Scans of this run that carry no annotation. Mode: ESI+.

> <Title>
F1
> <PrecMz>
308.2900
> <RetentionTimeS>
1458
#m/z,RA
290.360,100.0
234.219,22.4
111.147,21.5
180.224,19.6
178.200,19.3
182.186,16.3
152.182,12.3
291.330,10.2
175.224,7.3
189.193,5.5
$$$$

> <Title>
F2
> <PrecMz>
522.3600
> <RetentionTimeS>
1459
#m/z,RA
504.468,100.0
184.061,39.6
491.984,14.2
500.998,5.0
364.321,3.4
505.486,3.3
503.814,2.6
479.415,1.5
461.347,1.5
420.359,1.2
$$$$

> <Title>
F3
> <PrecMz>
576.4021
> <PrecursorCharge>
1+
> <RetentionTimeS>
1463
#m/z,RA
558.512,100.0
184.052,76.4
478.468,9.9
435.470,9.6
559.466,5.3
341.362,3.4
518.438,2.5
557.678,2.5
310.060,2.3
464.512,2.1
$$$$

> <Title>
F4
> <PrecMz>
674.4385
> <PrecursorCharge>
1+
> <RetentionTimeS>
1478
#m/z,RA
184.051,100.0
656.504,19.3
533.441,9.4
615.421,9.2
657.514,5.6
642.591,4.1
616.582,3.2
392.341,2.8
576.504,2.3
639.529,2.3
$$$$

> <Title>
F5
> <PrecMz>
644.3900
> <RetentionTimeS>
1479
#m/z,RA
503.439,100.0
626.449,25.1
585.411,11.7
601.388,9.5
627.544,6.1
504.287,2.5
635.838,2.1
376.154,2.0
392.433,2.0
358.195,1.5
$$$$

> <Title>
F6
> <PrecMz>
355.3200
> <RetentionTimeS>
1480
#m/z,RA
140.138,100.0
338.388,63.3
231.293,29.5
299.288,14.3
295.294,11.6
193.224,6.6
125.151,5.6
152.121,5.6
311.712,4.7
141.140,4.2
$$$$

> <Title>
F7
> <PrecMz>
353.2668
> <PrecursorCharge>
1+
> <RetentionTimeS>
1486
#m/z,RA
335.325,100.0
151.126,52.1
317.342,37.1
123.090,30.9
193.176,26.7
165.173,21.3
191.197,20.8
109.119,20.3
293.361,13.4
137.085,12.8
$$$$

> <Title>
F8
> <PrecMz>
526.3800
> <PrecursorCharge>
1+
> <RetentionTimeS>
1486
#m/z,RA
184.073,100.0
104.107,55.4
185.077,37.1
526.377,29.3
186.078,27.0
105.110,17.2
508.366,12.1
465.235,7.3
343.312,2.2
167.980,1.8
$$$$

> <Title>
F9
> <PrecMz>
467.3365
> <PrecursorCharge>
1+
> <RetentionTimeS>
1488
#m/z,RA
449.451,100.0
267.287,57.2
450.402,24.2
126.962,22.9
341.287,20.5
187.149,17.9
407.332,17.5
354.437,16.7
109.103,12.3
458.742,10.5
$$$$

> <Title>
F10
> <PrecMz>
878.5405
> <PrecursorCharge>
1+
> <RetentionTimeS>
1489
#m/z,RA
860.698,100.0
646.599,60.3
660.574,57.9
718.626,42.2
689.583,26.5
594.562,25.9
184.122,25.7
842.694,21.6
688.562,19.2
693.684,15.4
$$$$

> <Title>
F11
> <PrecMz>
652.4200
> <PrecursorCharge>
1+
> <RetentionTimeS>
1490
#m/z,RA
635.552,100.0
184.022,91.6
309.308,30.5
634.503,23.4
511.481,12.7
467.451,11.8
526.431,9.2
184.958,7.5
345.328,3.4
636.204,3.4
$$$$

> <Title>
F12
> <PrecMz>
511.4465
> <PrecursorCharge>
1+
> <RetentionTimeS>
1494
#m/z,RA
493.497,100.0
494.496,29.0
453.442,22.6
451.384,11.2
479.362,10.1
475.452,8.7
503.085,6.8
413.428,6.3
466.529,5.9
227.046,5.7
$$$$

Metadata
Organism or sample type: Mus musculus; MERS coronavirus
Acquired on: LTQ Orbitrap Velos
Study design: Lipidomics of lungs from hDPP4 transgenic mice infected with mouse-adapted icMERS-CoV at two doses, compared with mock-infected controls, sampled on days 2, 4 and 7. The study is part of a multi-omics compendium of host responses to viral infection.
Run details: strain: C57BL/6J-hDPP4; method: lipidomics LC-MS/MS positive mode, LTQ Orbitrap Velos, HSS T3; time: day 2; dose: 5x10^4 pfu; treatment: icMERS-CoV MA1 infection, 5x10^4 pfu; material: lung
Dataset: Mouse lung lipidome response to an icMERS coronavirus MM001
